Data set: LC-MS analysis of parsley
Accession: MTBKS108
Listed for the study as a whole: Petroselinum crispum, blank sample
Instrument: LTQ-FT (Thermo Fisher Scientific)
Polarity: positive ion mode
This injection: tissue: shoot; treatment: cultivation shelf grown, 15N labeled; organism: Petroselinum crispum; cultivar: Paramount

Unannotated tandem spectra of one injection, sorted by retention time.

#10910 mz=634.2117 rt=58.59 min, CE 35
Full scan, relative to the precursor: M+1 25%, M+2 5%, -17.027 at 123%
618.3669,100.0 617.7085,27.9 616.3110,56.9 615.3304,59.3 609.2581,92.3 602.5141,27.0 601.3397,29.6 589.1722,24.1 572.2826,34.3 452.9032,25.3

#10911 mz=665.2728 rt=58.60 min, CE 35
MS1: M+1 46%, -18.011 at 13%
647.4013,100.0 646.5469,39.8 633.4305,51.4 632.4937,21.1 621.1307,20.3 615.2473,29.8 541.4069,10.6 511.4393,17.2 507.2154,8.8 272.1526,13.3

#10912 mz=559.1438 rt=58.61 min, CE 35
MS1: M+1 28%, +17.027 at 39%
542.2314,16.9 541.3633,100.0 540.4396,20.1 523.3102,18.0 511.1808,18.7 506.0193,26.7 477.9259,23.8 271.0694,17.1 256.2331,24.6 219.1959,17.1

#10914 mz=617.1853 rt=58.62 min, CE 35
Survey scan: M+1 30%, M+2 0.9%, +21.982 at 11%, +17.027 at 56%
601.5799,15.5 599.3991,46.9 598.3418,100.0 589.4142,16.2 588.3801,14.3 581.1396,22.8 573.0856,21.2 557.5062,11.9 478.2806,41.3 477.2697,15.7

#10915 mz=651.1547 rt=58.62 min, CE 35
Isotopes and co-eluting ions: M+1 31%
633.2712,1.8 632.4444,1.0 607.2809,1.4 565.1165,5.4 519.2053,60.2 501.2677,1.4 475.2474,3.4 433.1131,6.3 403.2631,2.6 271.1030,100.0

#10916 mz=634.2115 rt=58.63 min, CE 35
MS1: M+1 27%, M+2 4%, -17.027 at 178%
618.3640,100.0 617.6682,42.6 616.2217,44.2 615.2882,58.8 609.4017,39.5 608.7631,21.6 602.3127,35.0 601.4387,53.6 589.2387,29.3 409.3342,20.7

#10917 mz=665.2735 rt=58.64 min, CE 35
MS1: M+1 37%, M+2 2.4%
647.2939,100.0 646.6429,18.0 633.3506,30.8 632.2968,11.5 629.3964,7.0 621.2322,14.2 615.2789,21.8 511.2491,10.2 272.2249,9.1 271.1482,15.7

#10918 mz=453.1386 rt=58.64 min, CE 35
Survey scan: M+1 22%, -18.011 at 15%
435.3161,34.5 434.5165,8.2 351.2214,35.2 309.0400,15.5 291.0624,17.9 289.0043,20.0 271.0811,19.3 255.1168,8.7 233.1691,7.0 146.9449,100.0

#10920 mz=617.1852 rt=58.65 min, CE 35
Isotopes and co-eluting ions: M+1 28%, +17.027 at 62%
599.4005,100.0 598.2313,75.5 589.4484,15.1 588.3345,79.9 585.1740,20.1 573.3918,32.2 572.4059,17.0 571.2350,20.9 478.2362,31.2 288.2966,15.0

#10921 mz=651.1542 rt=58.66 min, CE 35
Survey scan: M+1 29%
633.2626,3.1 632.3259,1.1 618.1238,1.2 565.2162,5.1 519.1722,60.9 501.1149,1.8 475.1663,3.0 433.1717,5.2 403.2980,2.2 271.0850,100.0

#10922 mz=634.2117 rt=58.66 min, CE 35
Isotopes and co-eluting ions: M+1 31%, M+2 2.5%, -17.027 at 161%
618.3477,85.1 617.5964,34.3 616.3083,40.0 615.3362,84.9 609.2869,100.0 602.3076,47.8 601.3470,37.1 589.5529,24.3 571.7170,23.1 409.4578,20.0

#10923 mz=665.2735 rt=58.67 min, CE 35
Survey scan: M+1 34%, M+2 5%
647.3831,100.0 646.4724,28.1 633.3484,56.6 628.5076,6.9 621.3541,13.7 620.1891,6.8 615.3359,13.0 541.2425,15.8 511.2565,12.1 271.2684,17.1

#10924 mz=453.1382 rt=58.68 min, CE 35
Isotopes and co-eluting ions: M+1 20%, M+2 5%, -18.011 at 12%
435.2396,40.1 434.5280,7.6 351.2031,41.1 309.1023,14.9 291.1740,14.4 288.9987,20.2 271.0773,21.7 255.2054,10.5 231.0490,11.4 147.0694,100.0

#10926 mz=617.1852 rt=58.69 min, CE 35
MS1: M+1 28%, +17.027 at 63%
599.2680,100.0 598.2880,50.0 589.5493,13.5 588.4587,29.1 573.0948,16.6 572.4376,13.2 571.3669,18.4 478.3066,25.0 441.2063,16.2 420.3111,15.8

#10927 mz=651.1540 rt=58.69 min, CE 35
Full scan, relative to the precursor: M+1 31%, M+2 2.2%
633.2632,2.8 632.4234,1.5 618.0886,1.2 607.1985,1.2 565.1849,6.0 519.1562,65.9 475.2673,3.1 433.1827,4.7 403.1711,2.1 271.0967,100.0

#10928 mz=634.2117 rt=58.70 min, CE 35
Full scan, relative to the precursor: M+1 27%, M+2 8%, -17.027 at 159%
618.1961,85.7 616.3848,71.6 615.4553,59.1 609.2618,100.0 602.3782,71.2 601.3968,38.5 593.4096,24.5 589.4289,40.9 452.8063,28.9 409.3865,23.4

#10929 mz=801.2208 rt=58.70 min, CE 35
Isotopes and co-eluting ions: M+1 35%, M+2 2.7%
301.1061,100.0 286.1455,7.9 258.1403,1.8

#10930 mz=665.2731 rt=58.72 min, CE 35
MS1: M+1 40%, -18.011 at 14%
647.3084,100.0 646.3445,10.7 636.9390,6.8 633.3209,31.9 632.6148,14.0 621.0809,9.5 615.2269,17.6 541.4498,10.2 509.2918,6.4 271.0672,9.3

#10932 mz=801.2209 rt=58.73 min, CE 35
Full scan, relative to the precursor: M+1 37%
301.0874,100.0 286.1182,9.2 258.1271,1.9

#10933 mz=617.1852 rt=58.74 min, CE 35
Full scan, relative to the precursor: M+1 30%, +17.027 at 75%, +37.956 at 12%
599.4022,100.0 598.4106,40.1 588.4928,58.3 587.4953,15.3 585.3663,34.3 573.4479,34.1 571.4905,14.3 479.1866,26.6 478.3373,60.8 441.1546,17.4

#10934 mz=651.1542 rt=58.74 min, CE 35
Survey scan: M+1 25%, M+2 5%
633.2664,1.6 632.4796,1.5 565.1946,5.6 519.1386,54.1 501.1161,1.6 475.2072,3.9 433.1334,4.8 403.1417,2.1 313.2136,1.5 271.0658,100.0

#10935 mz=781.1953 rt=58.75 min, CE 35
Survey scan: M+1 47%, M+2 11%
763.3966,2.0 695.1036,2.6 533.1815,5.1 519.1772,100.0 501.2618,1.9 475.2204,4.3 433.1845,6.3 313.1914,2.0 271.0925,73.9 245.0354,2.7

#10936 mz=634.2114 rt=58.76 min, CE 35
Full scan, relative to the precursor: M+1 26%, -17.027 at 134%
618.2800,100.0 616.2847,68.8 615.3809,86.4 608.9099,39.4 602.4892,37.0 601.2695,84.9 590.0374,40.5 589.2125,73.2 571.4725,38.4 561.4404,33.4

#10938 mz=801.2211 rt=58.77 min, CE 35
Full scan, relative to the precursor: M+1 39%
301.1223,100.0 286.0469,7.9 268.1366,1.3 258.1383,2.3

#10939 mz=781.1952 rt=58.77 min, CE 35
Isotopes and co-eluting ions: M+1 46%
763.4099,2.3 695.1286,4.1 533.2187,7.7 519.2435,100.0 515.3261,2.1 475.3370,3.8 433.1062,5.3 313.2015,1.7 271.0711,74.1 245.1241,2.7

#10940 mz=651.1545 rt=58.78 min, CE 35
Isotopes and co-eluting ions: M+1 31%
633.3874,1.9 618.3286,2.1 606.9822,1.6 565.0962,5.5 519.1588,61.5 475.2557,4.0 433.1939,5.4 403.1067,1.8 313.1244,1.3 271.0876,100.0

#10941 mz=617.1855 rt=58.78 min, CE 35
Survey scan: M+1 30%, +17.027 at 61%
599.3320,87.8 598.4051,100.0 589.6451,43.1 585.2850,98.7 573.9887,32.9 573.1725,37.8 572.3378,47.6 534.6749,34.6 493.2621,33.3 461.4371,47.4

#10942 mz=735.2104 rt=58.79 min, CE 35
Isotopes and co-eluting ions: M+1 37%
519.1466,39.0 501.2239,2.2 487.2069,8.2 469.2023,1.2 367.1790,1.4 313.1871,1.1 271.0732,100.0

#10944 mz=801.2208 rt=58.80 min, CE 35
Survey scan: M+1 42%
301.0891,100.0 286.1585,8.6 268.0512,1.0 258.0315,1.9

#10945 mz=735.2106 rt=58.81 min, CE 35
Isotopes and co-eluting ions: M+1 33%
649.1063,1.0 519.1242,37.9 501.2288,1.1 487.2404,7.2 367.1131,1.6 313.1985,1.9 271.0643,100.0

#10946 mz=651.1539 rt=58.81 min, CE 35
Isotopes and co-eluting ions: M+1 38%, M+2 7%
633.4414,1.5 619.2395,1.8 618.1647,5.0 607.0421,1.4 565.1652,5.4 519.1085,56.9 475.2611,4.1 433.1335,5.2 403.2309,2.8 271.0812,100.0

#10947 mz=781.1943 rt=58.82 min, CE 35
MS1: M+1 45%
763.3607,2.3 762.6741,2.4 695.1153,4.7 533.1705,7.3 519.1551,100.0 501.2487,2.4 475.2688,3.3 433.1857,7.9 313.2192,2.6 271.0741,72.3

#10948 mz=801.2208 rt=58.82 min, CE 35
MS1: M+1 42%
302.0941,16.9 301.1124,100.0 287.1118,1.8 286.1119,8.4 268.1740,1.1 258.1707,2.3

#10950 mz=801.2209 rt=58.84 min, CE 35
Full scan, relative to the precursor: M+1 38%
301.0886,100.0 286.0501,8.3 258.1169,1.6

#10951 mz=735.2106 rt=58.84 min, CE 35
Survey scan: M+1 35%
519.1033,36.6 501.2371,1.2 487.2891,6.9 367.2391,1.1 313.1684,1.5 271.0936,100.0

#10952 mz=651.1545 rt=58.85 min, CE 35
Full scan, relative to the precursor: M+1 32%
633.3457,2.6 619.3370,3.7 618.2609,16.0 565.1070,5.8 526.2686,3.3 519.1700,59.7 475.2646,3.1 433.2167,6.5 403.2275,2.2 271.0793,100.0

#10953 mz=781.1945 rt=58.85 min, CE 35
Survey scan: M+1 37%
763.4094,3.7 762.3382,3.9 695.3087,4.5 533.1664,8.3 519.1503,100.0 475.1520,4.2 433.1938,7.2 313.1482,3.7 271.0476,74.8 245.1135,1.7

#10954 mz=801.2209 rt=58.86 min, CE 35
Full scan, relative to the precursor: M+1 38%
302.1167,13.9 301.1110,100.0 287.1353,1.3 286.1012,8.7 258.0948,2.0

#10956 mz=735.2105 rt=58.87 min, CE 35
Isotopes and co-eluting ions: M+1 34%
519.1926,34.4 487.1916,7.4 367.2237,1.1 313.1923,1.7 271.1066,100.0

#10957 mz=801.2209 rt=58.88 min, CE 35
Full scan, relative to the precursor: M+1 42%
301.0816,100.0 286.0438,10.6 268.0022,1.1 258.1715,2.1

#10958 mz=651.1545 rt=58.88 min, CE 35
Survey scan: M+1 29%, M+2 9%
619.4048,6.7 618.2629,40.2 565.1947,6.8 526.2941,10.4 525.2703,2.6 519.1671,60.4 475.2849,3.1 433.1573,5.7 403.2239,2.5 271.0788,100.0

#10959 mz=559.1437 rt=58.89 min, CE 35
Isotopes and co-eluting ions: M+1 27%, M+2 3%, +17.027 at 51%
550.3413,16.2 541.4172,100.0 540.3186,22.9 530.3071,11.8 523.2842,12.3 515.2625,23.6 485.3422,10.6 480.7855,11.4 331.1251,10.1 327.1385,11.1

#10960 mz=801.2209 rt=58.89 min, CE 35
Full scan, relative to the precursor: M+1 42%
302.1148,19.5 301.0937,100.0 287.1048,1.5 286.0460,10.4 258.1239,2.6

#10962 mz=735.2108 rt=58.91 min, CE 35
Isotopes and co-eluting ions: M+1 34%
717.0985,1.2 519.1187,31.0 501.2022,1.3 487.2961,6.8 469.3830,1.1 367.2216,1.5 313.1569,1.4 271.0977,100.0

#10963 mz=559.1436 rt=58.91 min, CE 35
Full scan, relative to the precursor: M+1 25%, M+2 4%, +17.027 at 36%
544.0073,30.0 542.2025,22.6 541.4896,73.3 540.6736,100.0 538.2037,20.8 513.2961,44.1 512.4628,21.0 497.5359,20.4 489.1193,24.0 395.0704,36.4

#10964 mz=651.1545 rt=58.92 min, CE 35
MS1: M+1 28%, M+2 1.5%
619.3315,16.6 618.2640,87.1 565.0726,4.9 527.2330,4.5 526.2946,23.0 525.3030,7.6 519.1458,62.2 496.3350,6.0 433.3027,5.1 271.0862,100.0

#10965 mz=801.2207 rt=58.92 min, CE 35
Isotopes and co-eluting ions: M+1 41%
301.1053,100.0 286.1148,9.4 258.1754,2.3 229.0238,1.1

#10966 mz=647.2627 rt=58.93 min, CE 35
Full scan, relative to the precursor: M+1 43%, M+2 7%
615.3359,100.0 614.4810,19.3 525.3533,22.7 524.4625,4.1 523.3351,1.0 493.2966,4.1 481.2889,2.6 359.1218,1.2 327.2719,2.3 289.2663,1.6

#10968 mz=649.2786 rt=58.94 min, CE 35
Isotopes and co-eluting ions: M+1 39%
617.2934,100.0 616.2980,40.9 599.4455,3.5 526.3025,6.2 525.2690,28.5 524.4030,4.2 495.2928,8.1 493.1483,5.7 463.3245,2.3 451.3270,3.8

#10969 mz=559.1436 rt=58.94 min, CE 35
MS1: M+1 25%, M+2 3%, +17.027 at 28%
550.1317,18.1 541.4536,100.0 540.3340,33.8 534.4609,16.1 528.8082,17.7 515.3508,21.1 513.4234,25.8 497.5803,16.3 394.7995,29.4 359.2933,16.8

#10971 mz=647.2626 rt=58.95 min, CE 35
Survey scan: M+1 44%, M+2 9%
629.0984,1.7 615.3325,100.0 614.4526,17.5 525.3491,27.1 524.4692,4.4 493.3265,4.8 481.3173,2.6 327.1879,2.3 301.1000,1.2 289.2479,1.1

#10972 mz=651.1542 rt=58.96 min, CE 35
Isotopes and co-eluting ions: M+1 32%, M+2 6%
619.3152,18.8 618.2607,100.0 600.4453,3.6 526.3063,23.9 525.2724,7.4 519.2700,31.0 496.3715,6.0 495.3702,3.0 494.2742,3.5 271.0807,46.9

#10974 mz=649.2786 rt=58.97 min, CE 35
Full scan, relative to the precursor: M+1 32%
617.3157,100.0 616.2990,30.8 599.3931,3.7 526.3277,5.3 525.1879,34.8 495.3419,9.1 493.3049,6.2 480.1170,1.8 463.3123,2.1 451.2036,3.6

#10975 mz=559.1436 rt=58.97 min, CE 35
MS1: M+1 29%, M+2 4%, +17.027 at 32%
549.9825,30.8 541.3914,100.0 540.3105,19.3 531.4703,18.0 523.1557,27.3 515.5149,19.9 514.3504,24.5 433.4257,17.7 428.3467,17.2 341.0236,14.3

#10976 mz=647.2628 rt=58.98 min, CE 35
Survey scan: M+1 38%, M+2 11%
629.3395,1.4 615.3347,100.0 614.4809,24.1 525.3511,33.4 524.3321,5.0 493.3984,3.7 481.1332,3.9 359.1597,1.7 327.3066,2.0 301.3340,1.5

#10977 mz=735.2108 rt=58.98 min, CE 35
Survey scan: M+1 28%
717.3204,1.6 519.1572,36.0 501.1357,1.5 487.2247,7.5 469.3002,1.1 367.1310,1.6 313.1926,2.8 271.0441,100.0

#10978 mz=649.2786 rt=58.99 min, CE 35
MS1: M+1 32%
618.3226,33.9 617.2904,100.0 599.2999,3.1 526.2885,9.0 525.2823,28.2 495.3033,7.4 494.4260,2.2 493.2468,4.1 483.2327,2.0 451.2285,2.3

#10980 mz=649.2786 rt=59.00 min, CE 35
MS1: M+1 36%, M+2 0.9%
617.2755,100.0 616.3290,25.9 599.4293,3.4 526.3270,4.5 525.2863,29.7 524.3945,4.6 495.3838,7.8 493.2287,4.4 463.3727,2.3 451.2227,4.0

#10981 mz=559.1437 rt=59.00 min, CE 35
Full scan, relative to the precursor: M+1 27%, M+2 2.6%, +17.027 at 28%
549.6114,39.1 541.5014,100.0 540.6208,65.3 523.4545,33.3 514.5150,32.3 512.6864,32.1 437.1533,26.2 397.1864,26.6 395.0687,44.9 322.0988,47.0

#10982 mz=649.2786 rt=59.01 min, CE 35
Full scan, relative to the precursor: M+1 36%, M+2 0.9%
618.3766,32.8 617.3027,100.0 599.3286,2.9 526.2803,8.6 525.2807,27.9 495.2731,8.7 493.2446,5.0 483.1852,2.0 463.3138,2.0 451.1957,2.9

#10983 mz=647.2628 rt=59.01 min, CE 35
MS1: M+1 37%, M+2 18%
629.4537,1.8 615.3162,100.0 614.4729,23.8 525.3258,42.1 524.4726,7.8 523.3472,2.5 493.2878,5.2 481.3490,3.4 359.1618,1.3 327.2106,2.7

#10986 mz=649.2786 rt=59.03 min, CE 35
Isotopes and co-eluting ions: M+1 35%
617.3034,100.0 616.3367,23.9 599.3746,3.4 526.3622,3.8 525.2703,31.1 524.2374,3.1 495.3758,8.1 493.3801,4.8 463.2345,3.5 451.3360,3.5

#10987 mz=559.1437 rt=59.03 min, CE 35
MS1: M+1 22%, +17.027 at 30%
545.2100,11.1 541.6189,43.5 540.9575,100.0 537.2512,11.1 527.3940,17.7 523.4059,11.8 522.4299,11.6 498.3088,14.7 446.5219,11.8 394.8022,11.6

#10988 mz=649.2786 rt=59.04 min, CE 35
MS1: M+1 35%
618.2753,32.6 617.3007,100.0 599.3069,3.2 526.2931,8.3 525.2135,31.0 495.3039,8.3 494.2731,2.0 493.2156,5.2 483.2218,2.1 451.2930,3.1

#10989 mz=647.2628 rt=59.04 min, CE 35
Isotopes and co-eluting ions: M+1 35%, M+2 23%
629.3539,2.2 615.3459,100.0 614.4422,17.1 525.3226,42.4 524.4720,7.2 523.2673,2.1 493.2834,4.4 481.3766,3.1 359.1979,1.7 327.2973,2.2

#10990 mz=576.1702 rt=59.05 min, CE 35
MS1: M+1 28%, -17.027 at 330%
559.0410,19.3 558.3311,42.8 557.3989,34.5 513.4412,6.9 511.4898,8.5 421.3397,7.7 409.3497,19.9 395.1158,100.0 394.3203,13.4 273.1873,8.5

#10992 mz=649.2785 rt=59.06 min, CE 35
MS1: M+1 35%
617.3323,100.0 616.4378,24.8 599.3367,4.4 526.3538,3.1 525.2702,34.1 524.4070,5.7 495.2792,9.4 493.2403,5.7 463.2397,2.9 451.3752,4.3

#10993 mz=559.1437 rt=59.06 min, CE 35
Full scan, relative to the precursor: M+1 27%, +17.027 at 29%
542.4358,27.0 541.4984,71.1 540.5677,100.0 531.4944,40.9 495.4409,51.7 477.4485,27.6 459.4703,31.6 427.3558,25.6 403.2401,26.0 283.1138,27.0

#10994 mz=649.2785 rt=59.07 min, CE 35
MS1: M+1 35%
618.3251,30.9 617.2936,100.0 599.3317,2.8 526.2850,7.2 525.2542,25.3 496.2274,2.7 495.3127,7.9 493.3060,3.5 463.2338,2.1 451.2692,3.0

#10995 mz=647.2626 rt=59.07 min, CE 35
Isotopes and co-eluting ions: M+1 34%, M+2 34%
629.4225,2.4 615.3928,100.0 614.4987,24.1 597.1829,1.5 525.3334,62.0 524.4360,10.9 523.3203,3.3 493.2780,5.2 481.2919,3.6 327.1979,1.7

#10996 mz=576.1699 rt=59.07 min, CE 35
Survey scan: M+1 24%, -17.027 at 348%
558.5416,100.0 557.5157,45.2 531.2380,13.0 530.5198,11.6 513.8111,11.4 494.5958,19.4 486.2083,13.3 408.7327,11.5 395.2733,90.1 394.6680,51.1

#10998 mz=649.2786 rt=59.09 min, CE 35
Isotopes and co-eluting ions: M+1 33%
617.3293,100.0 616.4717,25.6 599.3627,4.7 526.2769,3.9 525.2703,33.0 524.4246,5.4 495.3081,9.6 493.2692,5.6 483.2466,2.6 451.3057,3.4

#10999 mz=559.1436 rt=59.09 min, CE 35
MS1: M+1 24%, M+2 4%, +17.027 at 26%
549.9667,18.8 544.7390,16.9 541.3194,100.0 540.4250,55.6 523.1940,28.2 513.3652,23.9 499.2504,17.4 497.0627,20.2 458.4729,19.0 181.0649,15.3

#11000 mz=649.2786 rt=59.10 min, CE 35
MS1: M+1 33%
618.3671,32.3 617.2853,100.0 599.3253,3.0 526.2958,9.0 525.2886,27.5 496.3285,2.4 495.2838,7.4 493.1856,5.2 463.2999,2.2 451.2609,3.2

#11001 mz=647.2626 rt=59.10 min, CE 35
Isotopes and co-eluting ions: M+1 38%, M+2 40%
629.3790,2.3 615.1895,100.0 525.3561,64.8 524.4385,9.7 523.2277,2.7 493.1751,5.2 481.3685,3.2 480.6831,1.3 327.2336,1.9 289.1302,1.2

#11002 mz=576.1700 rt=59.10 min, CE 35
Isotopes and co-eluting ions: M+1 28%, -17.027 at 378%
558.7736,52.2 558.1372,34.2 557.3519,32.9 549.9912,7.7 531.3597,10.1 513.3253,9.0 449.3687,6.4 409.2670,20.1 395.1481,100.0 358.9673,7.1

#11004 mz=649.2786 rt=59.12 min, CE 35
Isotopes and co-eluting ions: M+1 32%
617.3682,100.0 616.5396,28.9 599.4051,4.5 526.2728,4.3 525.3203,30.6 524.7143,8.3 495.2689,8.7 493.2729,5.7 463.3048,2.9 451.2799,2.7

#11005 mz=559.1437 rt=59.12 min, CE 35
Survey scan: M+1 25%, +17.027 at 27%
541.4116,100.0 540.7133,32.7 530.6984,16.4 527.2000,15.1 521.9347,12.5 513.1733,14.3 503.4540,12.5 499.3791,13.1 477.4944,27.0 449.4874,18.9

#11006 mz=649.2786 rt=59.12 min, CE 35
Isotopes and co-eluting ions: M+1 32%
618.3234,37.6 617.2935,100.0 599.2933,3.2 526.2993,8.1 525.2687,27.8 496.3509,2.5 495.3029,7.7 493.2125,4.1 483.1288,2.6 451.2375,2.7

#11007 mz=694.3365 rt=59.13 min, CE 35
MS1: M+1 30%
676.4346,96.4 675.6592,47.2 674.3210,100.0 667.4464,44.9 649.5577,89.9 644.6260,34.3 594.3636,32.7 562.1459,65.9 467.1942,81.9 318.2444,36.0

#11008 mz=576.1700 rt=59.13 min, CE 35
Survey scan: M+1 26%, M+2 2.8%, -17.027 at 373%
558.6531,43.3 557.4140,29.4 554.4828,7.1 531.5950,13.8 515.2695,8.8 409.3788,10.8 395.1313,100.0 394.2523,9.1 393.2568,7.1 334.9272,7.0

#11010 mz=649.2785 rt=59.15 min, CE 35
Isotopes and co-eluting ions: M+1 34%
617.3267,100.0 616.3197,18.2 599.2792,4.0 526.3939,4.4 525.1749,37.5 495.3394,9.0 493.2452,5.4 483.3435,2.2 463.2933,2.7 451.3403,3.7

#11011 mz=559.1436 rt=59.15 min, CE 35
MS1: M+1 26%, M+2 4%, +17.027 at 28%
541.8439,35.6 541.1989,100.0 540.2782,51.6 531.3599,30.7 523.2958,19.4 517.5350,17.3 513.3564,30.2 475.5679,14.9 423.3727,15.8 409.1698,16.3

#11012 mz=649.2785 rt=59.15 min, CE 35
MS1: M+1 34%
618.2957,31.3 617.3012,100.0 599.2997,2.9 526.3111,9.4 525.2783,31.3 495.2988,7.9 493.2235,4.6 463.3071,2.2 451.2800,3.4 301.1884,2.2

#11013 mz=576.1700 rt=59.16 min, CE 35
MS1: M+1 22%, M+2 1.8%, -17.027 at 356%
560.2830,6.1 559.3074,8.5 558.4831,47.4 557.2343,27.8 532.1503,15.3 531.0812,12.7 409.0149,6.4 395.2014,100.0 394.3224,8.8 271.1140,6.4

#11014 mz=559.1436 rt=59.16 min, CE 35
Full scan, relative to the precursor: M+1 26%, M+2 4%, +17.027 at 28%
543.4596,19.9 542.2403,15.9 541.4082,100.0 534.3725,15.9 531.2991,20.6 515.3671,33.6 497.7274,20.9 479.0524,29.9 433.4182,29.4 396.6888,15.7

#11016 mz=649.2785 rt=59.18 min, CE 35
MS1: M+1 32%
617.3178,100.0 616.4410,22.6 599.3206,3.2 526.3028,3.8 525.3000,31.3 524.2459,3.9 495.2842,7.6 493.2646,5.3 463.3801,2.2 451.3513,3.3

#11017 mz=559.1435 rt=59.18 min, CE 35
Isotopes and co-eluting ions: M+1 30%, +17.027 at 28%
542.3415,24.2 541.4033,100.0 540.5423,83.1 523.0979,25.0 513.2639,33.1 499.4604,25.8 495.0240,31.8 479.3168,19.9 401.0923,18.7 299.3593,19.4

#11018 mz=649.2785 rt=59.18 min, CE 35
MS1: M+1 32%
618.3067,29.8 617.3090,100.0 599.3370,3.7 526.3071,8.2 525.3138,30.0 495.2733,8.8 494.5067,2.3 493.2336,4.1 483.2770,1.9 451.2300,3.0

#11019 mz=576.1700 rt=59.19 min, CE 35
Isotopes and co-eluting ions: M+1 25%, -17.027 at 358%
561.4523,8.4 558.5091,65.7 557.1547,9.8 531.5184,5.6 529.8051,4.9 453.3163,4.9 413.3596,6.0 409.1034,7.5 395.0718,100.0 394.3633,5.9

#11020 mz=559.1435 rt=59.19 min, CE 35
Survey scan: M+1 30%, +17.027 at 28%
551.6051,19.8 550.9188,24.9 541.3192,100.0 500.2953,35.7 486.1086,42.2 396.4502,24.1 394.2558,25.3 311.3484,26.6 259.2844,18.8 189.1959,18.9

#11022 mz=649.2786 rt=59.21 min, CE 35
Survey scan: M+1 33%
617.3278,100.0 616.4855,22.2 599.4526,4.2 526.3284,5.0 525.1990,37.9 495.2956,8.9 493.1904,5.4 480.2071,1.6 463.3500,2.8 451.2103,4.2

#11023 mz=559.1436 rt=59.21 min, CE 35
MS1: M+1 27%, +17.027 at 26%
550.0504,32.5 542.9592,42.3 541.4656,100.0 540.6901,67.7 531.2711,29.1 530.6216,35.6 515.2388,31.2 497.3694,39.8 495.3792,25.8 395.0751,57.8

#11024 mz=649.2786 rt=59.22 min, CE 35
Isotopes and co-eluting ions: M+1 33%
618.2750,32.5 617.2983,100.0 599.3484,3.5 526.2587,9.5 525.2514,29.6 495.3270,7.5 494.4624,2.8 493.2245,5.2 483.1473,2.7 451.3007,2.5

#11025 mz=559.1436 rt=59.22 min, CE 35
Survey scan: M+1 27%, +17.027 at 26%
545.0554,46.4 542.3555,100.0 541.3192,96.9 531.1998,31.1 523.3629,67.2 521.4748,26.4 515.3548,29.6 505.5912,36.9 489.1841,27.3 473.3482,25.3

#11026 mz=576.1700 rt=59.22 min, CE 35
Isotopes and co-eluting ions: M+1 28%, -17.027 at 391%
567.1871,7.3 558.7394,53.9 558.1161,18.9 557.4236,20.7 541.2438,5.4 531.2559,13.4 466.7377,4.8 395.1493,100.0 394.4118,16.0 272.9180,4.9

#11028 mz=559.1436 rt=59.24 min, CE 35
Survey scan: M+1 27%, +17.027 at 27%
541.3079,100.0 540.3173,31.0 536.5354,17.4 530.3122,15.5 515.5285,11.6 514.6128,14.5 513.5374,11.4 495.4827,11.8 395.2024,36.3 271.1871,18.0

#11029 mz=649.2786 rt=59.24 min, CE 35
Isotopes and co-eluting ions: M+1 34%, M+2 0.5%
617.3299,100.0 616.4451,21.6 599.4296,5.1 526.2830,6.5 525.3188,30.2 524.5099,4.0 495.2769,7.6 493.2933,5.0 463.3418,2.6 451.2221,3.9

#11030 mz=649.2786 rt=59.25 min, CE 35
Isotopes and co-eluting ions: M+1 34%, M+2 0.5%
618.2816,36.4 617.2958,100.0 599.3178,3.3 526.2943,7.7 525.2711,29.2 496.3956,2.8 495.2704,6.6 493.2046,5.0 483.1202,2.3 451.2344,3.2

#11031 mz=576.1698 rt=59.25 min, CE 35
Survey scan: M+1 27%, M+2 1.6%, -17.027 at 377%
559.0482,22.3 558.3536,40.5 557.3121,16.3 541.3440,8.8 531.3638,11.5 529.5544,6.3 395.1319,100.0 394.4518,12.5 332.8881,6.2 301.3334,6.1

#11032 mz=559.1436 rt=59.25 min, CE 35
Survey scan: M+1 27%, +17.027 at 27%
549.5320,13.8 542.2906,43.9 541.2540,100.0 523.2883,14.2 517.3663,15.1 514.0986,22.0 497.1520,31.1 487.2294,17.5 467.5560,19.8 386.0992,20.3

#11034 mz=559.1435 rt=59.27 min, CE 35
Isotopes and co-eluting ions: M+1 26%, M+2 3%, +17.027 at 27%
549.9374,39.4 541.3754,100.0 540.5093,90.7 537.4273,28.0 525.5803,40.9 515.3632,47.7 469.2786,43.9 394.3992,28.3 383.3469,31.0 230.8855,29.6

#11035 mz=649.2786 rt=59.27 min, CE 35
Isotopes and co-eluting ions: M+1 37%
617.3349,100.0 616.4645,20.2 599.5280,3.7 526.3212,8.5 525.1650,36.7 495.3336,9.4 493.2120,5.3 483.3098,2.2 463.2195,2.5 451.3401,3.7

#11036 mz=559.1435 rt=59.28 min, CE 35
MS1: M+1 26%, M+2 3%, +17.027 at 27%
542.4355,74.7 541.1932,100.0 515.4356,19.7 513.5212,26.3 505.0906,13.3 487.3560,12.2 480.9547,25.7 478.7021,19.1 455.3151,16.6 409.2120,18.3

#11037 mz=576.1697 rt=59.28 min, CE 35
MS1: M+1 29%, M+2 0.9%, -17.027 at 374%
558.5358,73.4 557.5124,26.8 554.1367,6.3 531.4290,6.6 409.2964,8.0 395.0941,100.0 394.1974,5.0 359.1774,5.2 287.1586,6.4 231.0884,6.2

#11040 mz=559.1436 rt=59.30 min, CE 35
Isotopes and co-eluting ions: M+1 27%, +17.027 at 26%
542.0153,20.2 541.3093,100.0 540.3843,48.4 513.4878,12.7 495.5930,12.7 469.7384,16.3 469.0383,16.1 397.1570,12.7 395.0300,16.5 180.1653,13.5

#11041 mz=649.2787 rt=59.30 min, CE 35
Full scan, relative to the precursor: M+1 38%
617.3101,100.0 616.4682,25.2 599.4241,3.9 527.3170,2.3 526.2846,12.3 525.1933,38.6 495.3873,9.9 493.2394,5.2 483.2700,2.3 451.2252,4.5

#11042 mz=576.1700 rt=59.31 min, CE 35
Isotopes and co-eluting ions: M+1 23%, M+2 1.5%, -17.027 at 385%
558.4090,54.1 557.5255,24.5 539.1346,8.5 515.2938,5.5 395.1614,100.0 394.4716,18.9 355.1270,5.7 353.0963,5.6 323.0221,7.7 271.1883,8.7

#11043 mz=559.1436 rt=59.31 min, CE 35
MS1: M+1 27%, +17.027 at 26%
544.4334,10.7 542.7148,26.2 542.0906,58.6 541.2969,100.0 538.4401,24.6 515.5009,26.5 496.5534,25.2 477.1458,11.0 465.4510,21.3 451.2330,12.7

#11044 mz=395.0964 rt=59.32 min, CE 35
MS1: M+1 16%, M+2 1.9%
377.1806,9.5 291.0759,5.2 273.1171,6.9 255.0823,3.0 231.0365,35.5 213.0697,5.1 165.0321,4.0 146.9706,100.0 126.9786,5.9 119.0036,5.0

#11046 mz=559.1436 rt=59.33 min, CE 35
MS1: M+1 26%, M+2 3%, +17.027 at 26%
541.3848,91.7 540.4367,100.0 523.1768,42.9 515.3258,26.5 513.0107,41.5 473.3646,29.7 423.3268,25.4 395.0076,39.6 291.2929,25.8 230.9998,23.5

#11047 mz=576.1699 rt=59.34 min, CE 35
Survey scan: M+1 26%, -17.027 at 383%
559.1360,10.3 558.4061,73.6 557.3952,40.5 541.0339,12.9 513.1143,6.2 444.4142,6.1 395.0167,100.0 394.0029,9.6 382.8473,8.7 323.0209,7.3

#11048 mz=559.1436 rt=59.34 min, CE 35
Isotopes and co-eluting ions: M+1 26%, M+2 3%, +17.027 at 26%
542.4067,23.6 541.2139,100.0 523.5246,13.0 515.7153,15.8 480.3030,9.7 478.2640,10.1 473.4852,11.1 451.5480,23.1 419.1365,10.4 271.1146,11.3

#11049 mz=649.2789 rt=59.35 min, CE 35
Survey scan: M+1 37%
617.2974,100.0 616.2412,15.7 599.1088,3.4 527.3067,3.0 526.3068,15.0 525.3298,32.6 524.2562,3.9 495.2861,7.2 493.2510,4.3 451.2971,4.1

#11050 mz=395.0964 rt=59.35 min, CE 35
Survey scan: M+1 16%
377.2137,8.8 291.2080,6.1 273.1502,6.0 255.1587,2.3 231.0586,32.3 213.0632,5.1 164.9624,3.5 146.9437,100.0 127.0508,5.7 119.0433,4.5

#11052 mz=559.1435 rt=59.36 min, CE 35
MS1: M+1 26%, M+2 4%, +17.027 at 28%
541.1660,100.0 536.8461,7.9 527.1638,11.8 515.5353,10.6 505.0715,11.3 495.4356,11.0 433.4048,8.6 395.1891,9.0 273.3402,9.3 229.1625,9.2

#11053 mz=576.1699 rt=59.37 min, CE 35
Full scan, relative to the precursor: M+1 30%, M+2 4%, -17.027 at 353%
558.5673,55.7 557.4188,33.7 531.2599,17.6 521.8941,7.5 494.3919,8.0 476.2624,11.4 471.4929,8.1 395.1429,100.0 394.1058,16.2 273.1313,8.2

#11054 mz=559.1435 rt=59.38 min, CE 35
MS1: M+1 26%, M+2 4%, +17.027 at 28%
544.9203,27.0 543.3276,20.8 542.3124,55.4 541.5237,100.0 523.5622,34.7 487.2672,28.3 436.3219,25.9 363.2252,22.0 340.1035,20.0 230.9960,23.5
